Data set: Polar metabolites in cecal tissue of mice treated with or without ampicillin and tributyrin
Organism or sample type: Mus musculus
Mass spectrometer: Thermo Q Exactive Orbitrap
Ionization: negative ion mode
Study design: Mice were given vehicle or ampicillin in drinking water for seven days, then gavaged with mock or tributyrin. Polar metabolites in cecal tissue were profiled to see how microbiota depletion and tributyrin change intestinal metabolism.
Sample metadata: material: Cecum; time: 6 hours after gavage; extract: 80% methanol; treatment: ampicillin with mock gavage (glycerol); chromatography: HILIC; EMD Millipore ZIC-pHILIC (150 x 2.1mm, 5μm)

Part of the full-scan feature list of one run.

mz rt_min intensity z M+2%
780.518 2.38 9.8e4 - -
494.294 2.38 5.4e4 - -
65.998 2.41 2.9e5 - -
61.008 2.41 1.1e5 - -
226.181 2.41 1.1e5 - -
125.025 2.41 1.0e5 - -
237.150 2.41 9.8e4 - -
155.071 2.41 9.5e4 - -
197.155 2.41 8.5e4 - -
84.029 2.41 7.2e4 - -
137.036 2.41 6.8e4 - -
138.031 2.41 5.0e4 - -
869.559 2.41 3.4e5 - -
848.546 2.41 3.1e5 - -
471.333 2.41 2.5e5 1 -
817.578 2.41 2.4e5 - -
442.191 2.41 1.8e5 - -
592.364 2.41 1.4e5 - -
533.289 2.41 1.0e5 - -
536.305 2.41 8.3e4 - -
754.539 2.41 8.0e4 - -
534.291 2.41 7.5e4 - -
529.257 2.41 6.9e4 - -
467.312 2.41 5.4e4 - -
447.275 2.41 4.9e4 - -
195.139 2.44 1.8e5 - -
249.150 2.44 1.4e5 - -
233.096 2.44 4.6e4 - -
524.279 2.44 1.7e5 - -
732.564 2.44 1.1e5 - -
875.564 2.44 9.7e4 - -
645.450 2.44 9.4e4 - -
481.257 2.44 7.5e4 - -
866.591 2.44 7.5e4 1 -
621.438 2.44 6.9e4 - -
785.588 2.44 4.9e4 - -
215.165 2.47 1.7e5 - -
244.138 2.47 1.5e5 - -
279.197 2.47 6.9e4 - -
273.134 2.47 6.4e4 - -
148.953 2.47 6.3e4 - -
272.231 2.47 6.0e4 - -
360.196 2.47 5.3e4 - -
778.561 2.47 4.5e5 - -
871.534 2.47 2.9e5 1 -
809.516 2.47 2.7e5 - -
593.370 2.47 2.6e5 - -
607.386 2.47 1.2e5 - -
869.518 2.47 1.2e5 - -
845.517 2.47 7.8e4 1 -
443.193 2.47 4.7e4 - -
213.150 2.50 4.4e5 1 -
61.008 2.50 1.1e5 - -
207.070 2.50 9.2e4 - -
193.123 2.50 6.2e4 - -
247.136 2.50 5.2e4 - -
495.279 2.50 2.5e5 - -
592.866 2.50 1.2e5 1 -
783.503 2.50 9.8e4 - -
473.282 2.50 7.7e4 - -
839.600 2.50 7.2e4 - -
693.451 2.50 6.6e4 - -
619.421 2.50 6.4e4 - -
760.552 2.50 5.6e4 - -
256.101 2.53 2.0e5 1 -
188.111 2.53 9.3e4 - -
211.134 2.53 7.6e4 - -
150.031 2.53 6.1e4 - -
288.128 2.53 5.3e4 - -
847.535 2.53 3.0e5 - -
840.575 2.53 2.9e5 - -
842.591 2.53 1.6e5 1 -
515.305 2.53 1.0e5 - -
525.140 2.53 8.6e4 - -
853.645 2.53 7.2e4 - -
479.161 2.53 7.2e4 - -
872.659 2.53 5.5e4 - -
552.337 2.53 5.2e4 - -
65.014 2.56 4.5e5 - -
133.052 2.56 4.1e5 - -
118.041 2.56 4.0e5 - -
130.041 2.56 3.9e5 - -
121.052 2.56 3.5e5 - -
134.036 2.56 3.5e5 - -
147.068 2.56 3.1e5 - -
171.068 2.56 3.0e5 - -
157.052 2.56 2.9e5 - -
136.052 2.56 2.8e5 - -
131.036 2.56 2.8e5 - -
253.145 2.56 2.8e5 1 -
159.068 2.56 2.7e5 - -
124.052 2.56 2.6e5 - -
123.056 2.56 2.6e5 - -
105.046 2.56 2.5e5 - -
96.057 2.56 2.4e5 - -
148.052 2.56 2.4e5 - -
186.079 2.56 2.3e5 - -
150.067 2.56 2.3e5 - -
349.002 2.56 2.2e5 1 -
108.057 2.56 2.2e5 - -
122.036 2.56 2.1e5 - -
138.067 2.56 2.1e5 - -
134.072 2.56 2.0e5 - -
107.025 2.56 1.9e5 - -
163.063 2.56 1.8e5 - -
173.083 2.56 1.7e5 - -
144.057 2.56 1.7e5 - -
81.046 2.56 1.6e5 - -
172.063 2.56 1.6e5 - -
116.025 2.56 1.5e5 - -
146.072 2.56 1.4e5 - -
66.010 2.56 1.4e5 - -
236.078 2.56 1.4e5 - -
104.026 2.56 1.4e5 - -
198.078 2.56 1.4e5 - -
175.063 2.56 1.3e5 - -
90.010 2.56 1.3e5 - -
161.083 2.56 1.2e5 - -
69.009 2.56 1.1e5 - -
177.078 2.56 1.1e5 - -
162.067 2.56 1.1e5 - -
135.068 2.56 1.1e5 - -
121.041 2.56 1.0e5 - -
213.089 2.56 9.5e4 - -
149.047 2.56 9.5e4 - -
184.063 2.56 9.0e4 - -
225.089 2.56 8.6e4 - -
114.936 2.56 8.2e4 - -
67.030 2.56 7.9e4 - -
98.036 2.56 7.6e4 - -
189.078 2.56 7.3e4 - -
148.063 2.56 6.9e4 - -
135.031 2.56 6.6e4 - -
387.025 2.56 6.4e4 - -
166.062 2.56 6.4e4 - -
97.005 2.56 6.4e4 - -
158.072 2.56 6.4e4 - -
117.021 2.56 6.3e4 - -
133.041 2.56 5.3e4 - -
538.321 2.56 3.2e5 - -
476.278 2.56 2.2e5 1 -
758.498 2.56 2.1e5 1 -
806.500 2.56 1.9e5 - -
782.500 2.56 1.5e5 - -
805.490 2.56 1.4e5 - -
478.294 2.56 9.9e4 - -
710.425 2.56 8.6e4 - -
173.118 2.59 2.9e5 - -
313.238 2.59 9.8e4 - -
215.129 2.59 9.6e4 - -
169.123 2.59 9.5e4 - -
249.032 2.59 9.2e4 - -
315.254 2.59 8.7e4 - -
298.148 2.59 6.1e4 - -
315.197 2.59 4.6e4 - -
785.518 2.59 2.1e5 - -
637.396 2.59 2.0e5 - -
856.662 2.59 1.9e5 - -
452.279 2.59 1.5e5 - -
871.655 2.59 1.1e5 - -
821.520 2.59 8.4e4 - -
552.300 2.59 7.4e4 - -
488.269 2.59 5.0e4 - -
674.440 2.59 4.8e4 - -
868.608 2.59 4.8e4 - -
209.095 2.62 5.5e4 - -
694.430 2.62 1.7e5 - -
648.425 2.62 1.2e5 - -
867.558 2.62 1.2e5 - -
726.457 2.62 5.6e4 - -
634.408 2.62 4.8e4 - -
202.054 2.65 4.5e5 1 -
199.043 2.65 3.1e5 - -
187.134 2.65 1.9e5 - -
260.107 2.65 1.4e5 - -
152.035 2.65 8.6e4 - -
240.994 2.65 4.5e4 - -
100.004 2.65 4.5e4 - -
857.675 2.65 3.0e5 - -
750.579 2.65 1.8e5 - -
801.612 2.65 6.9e4 - -
759.573 2.65 5.8e4 - -
771.573 2.65 5.7e4 - -
875.564 2.65 5.6e4 - -
874.674 2.65 5.3e4 - -
221.082 2.68 4.6e5 1 -
135.045 2.68 9.7e4 - -
60.978 2.68 7.2e4 - -
249.091 2.68 5.3e4 - -
243.197 2.68 4.7e4 - -
855.658 2.68 3.4e5 - -
494.258 2.68 3.2e5 1 -
761.547 2.68 2.7e5 - -
575.359 2.68 2.5e5 1 -
733.550 2.68 1.7e5 - -
492.242 2.68 1.4e5 - -
639.412 2.68 1.4e5 - -
487.328 2.68 1.3e5 - -
869.572 2.68 1.0e5 - -
688.547 2.68 8.8e4 - -
614.455 2.68 7.8e4 - -
529.283 2.68 7.6e4 1 -
782.571 2.68 7.1e4 1 -
603.354 2.68 6.3e4 1 -
761.583 2.68 5.6e4 - -
649.429 2.68 5.3e4 - -
274.124 2.71 2.4e5 1 -
136.017 2.71 7.1e4 - -
347.071 2.71 5.3e4 - -
284.133 2.71 4.6e4 - -
775.598 2.71 4.6e5 1 9
773.582 2.71 2.6e5 1 -
687.333 2.71 1.4e5 1 -
455.317 2.71 1.1e5 1 -
499.201 2.71 1.0e5 - -
873.670 2.71 9.8e4 - -
699.520 2.71 8.1e4 - -
829.644 2.71 5.8e4 - -
469.365 2.71 5.3e4 - -
155.108 2.74 1.6e5 - -
143.071 2.74 1.5e5 - -
144.992 2.74 9.8e4 - -
206.028 2.74 5.5e4 - -
719.535 2.74 2.3e5 - -
687.544 2.74 2.1e5 - -
791.597 2.74 1.8e5 - -
642.487 2.74 1.6e5 1 -
858.679 2.74 1.3e5 - -
762.549 2.74 1.0e5 - -
701.561 2.74 5.8e4 - -
617.406 2.74 5.2e4 - -
187.098 2.77 4.6e5 - -
120.057 2.77 4.1e5 - -
91.030 2.77 4.0e5 - -
133.052 2.77 3.3e5 - -
121.052 2.77 3.1e5 - -
253.108 2.77 3.1e5 - -
169.087 2.77 2.8e5 - -
157.052 2.77 2.3e5 - -
131.036 2.77 2.3e5 - -
171.067 2.77 2.2e5 - -
147.068 2.77 2.2e5 - -
136.052 2.77 2.2e5 - -
186.078 2.77 1.9e5 - -
96.057 2.77 1.6e5 - -
333.008 2.77 1.5e5 - -
163.063 2.77 1.5e5 - -
108.057 2.77 1.4e5 - -
144.046 2.77 1.3e5 - -
172.063 2.77 1.3e5 - -
200.093 2.77 1.0e5 - -
198.078 2.77 1.0e5 - -
116.025 2.77 9.7e4 - -
161.083 2.77 9.4e4 - -
118.030 2.77 8.8e4 - -
175.063 2.77 8.5e4 - -
177.078 2.77 8.3e4 - -
149.047 2.77 7.8e4 - -
104.026 2.77 7.5e4 - -
213.089 2.77 7.2e4 - -
202.073 2.77 6.2e4 - -
225.008 2.77 6.1e4 - -
765.573 2.77 4.3e5 - -
510.290 2.77 1.8e5 - -
528.275 2.77 1.4e5 - -
546.393 2.77 1.4e5 - -
635.416 2.77 1.1e5 - -
650.441 2.77 1.1e5 - -
638.401 2.77 9.7e4 - -
735.530 2.77 8.4e4 - -
632.466 2.77 7.4e4 - -
666.434 2.77 6.0e4 - -
666.400 2.77 4.9e4 - -
380.129 2.80 3.1e5 - -
202.091 2.80 2.9e5 - -
351.218 2.80 2.5e5 1 -
220.061 2.80 2.5e5 - -
146.025 2.80 1.6e5 - -
69.009 2.80 1.4e5 - -
262.124 2.80 1.1e5 - -
177.092 2.80 1.0e5 - -
93.010 2.80 9.7e4 - -
171.114 2.80 9.3e4 - -
94.005 2.80 6.0e4 - -
338.197 2.80 4.7e4 - -
522.356 2.80 4.3e5 - -
461.250 2.80 3.7e5 2 -
628.326 2.80 3.2e5 1 -
470.349 2.80 2.6e5 - -
462.257 2.80 2.5e5 2 -
624.425 2.80 2.3e5 - -
518.362 2.80 2.1e5 - -
492.310 2.80 1.7e5 - -
601.178 2.80 1.6e5 - -
652.457 2.80 1.4e5 - -
614.347 2.80 1.4e5 - -
616.363 2.80 1.3e5 - -
472.364 2.80 1.1e5 - -
781.569 2.80 9.5e4 - -
329.190 2.83 4.4e5 1 -
168.030 2.83 4.3e5 - -
255.088 2.83 3.9e5 2 -
141.092 2.83 3.1e5 - -
279.614 2.83 2.7e5 2 -
127.113 2.83 2.6e5 - -
173.118 2.83 1.9e5 - -
302.599 2.83 1.8e5 - -
185.118 2.83 1.3e5 - -
383.244 2.83 1.2e5 - -
333.198 2.83 1.2e5 - -
274.112 2.83 7.7e4 - -
243.124 2.83 7.0e4 - -
153.092 2.83 7.0e4 - -
257.103 2.83 6.9e4 - -
255.133 2.83 6.7e4 - -
215.165 2.83 6.2e4 - -
256.101 2.83 5.8e4 - -
227.129 2.83 5.8e4 - -
715.231 2.83 4.5e5 - -
586.317 2.83 4.5e5 - -
463.283 2.83 4.4e5 - -
469.267 2.83 4.0e5 - -
552.368 2.83 3.4e5 - -
607.349 2.83 3.3e5 1 -
594.377 2.83 3.3e5 - -
438.271 2.83 3.2e5 1 -
592.362 2.83 2.9e5 - -
596.393 2.83 2.7e5 1 -
593.368 2.83 2.6e5 - -
468.333 2.83 2.4e5 - -
444.333 2.83 2.1e5 - -
610.371 2.83 2.0e5 - -
606.341 2.83 1.8e5 - -
459.252 2.83 1.8e5 - -
531.300 2.83 1.7e5 - -
471.312 2.83 1.4e5 - -
451.165 2.83 1.3e5 - -
448.174 2.83 1.3e5 - -
552.332 2.83 1.2e5 - -
593.406 2.83 1.2e5 - -
635.381 2.83 1.2e5 - -
664.419 2.83 1.1e5 - -
447.312 2.83 8.5e4 - -
159.103 2.86 4.9e5 - -
154.087 2.86 4.6e5 - -
269.046 2.86 4.5e5 1 -
172.098 2.86 4.5e5 - -
157.087 2.86 4.0e5 - -
304.112 2.86 3.8e5 - -
91.022 2.86 3.8e5 - -
436.283 2.86 3.7e5 1 -
328.162 2.86 3.7e5 2 -
215.093 2.86 3.5e5 - -
101.061 2.86 3.2e5 - -
182.046 2.86 3.2e5 - -
297.134 2.86 3.2e5 - -
329.233 2.86 3.0e5 1 -
202.054 2.86 2.8e5 1 -
409.236 2.86 2.8e5 1 -
375.185 2.86 2.8e5 - -
288.620 2.86 2.5e5 2 -
261.134 2.86 2.4e5 - -
131.071 2.86 2.4e5 - -
175.098 2.86 2.3e5 - -
249.078 2.86 2.2e5 - -
343.140 2.86 2.2e5 - -
185.082 2.86 2.1e5 - -
228.160 2.86 2.0e5 - -
72.993 2.86 2.0e5 - -
173.082 2.86 2.0e5 - -
159.067 2.86 2.0e5 - -
343.213 2.86 1.9e5 - -
391.285 2.86 1.9e5 - -
220.077 2.86 1.8e5 - -
189.113 2.86 1.8e5 - -
270.125 2.86 1.8e5 - -
214.145 2.86 1.8e5 - -
287.612 2.86 1.6e5 - -
199.098 2.86 1.6e5 - -
280.122 2.86 1.6e5 - -
201.077 2.86 1.6e5 - -
68.996 2.86 1.6e5 - -
155.071 2.86 1.5e5 - -
127.077 2.86 1.5e5 - -
187.061 2.86 1.4e5 - -
275.150 2.86 1.4e5 - -
201.113 2.86 1.4e5 - -
328.249 2.86 1.4e5 - -
234.081 2.86 1.4e5 - -
322.123 2.86 1.3e5 - -
171.056 2.86 1.3e5 - -
229.108 2.86 1.3e5 - -
236.093 2.86 1.3e5 - -
217.108 2.86 1.2e5 - -
213.077 2.86 1.2e5 - -
259.119 2.86 1.1e5 - -
203.129 2.86 1.1e5 - -
327.218 2.86 1.0e5 - -
369.228 2.86 9.8e4 - -
360.239 2.86 9.8e4 - -
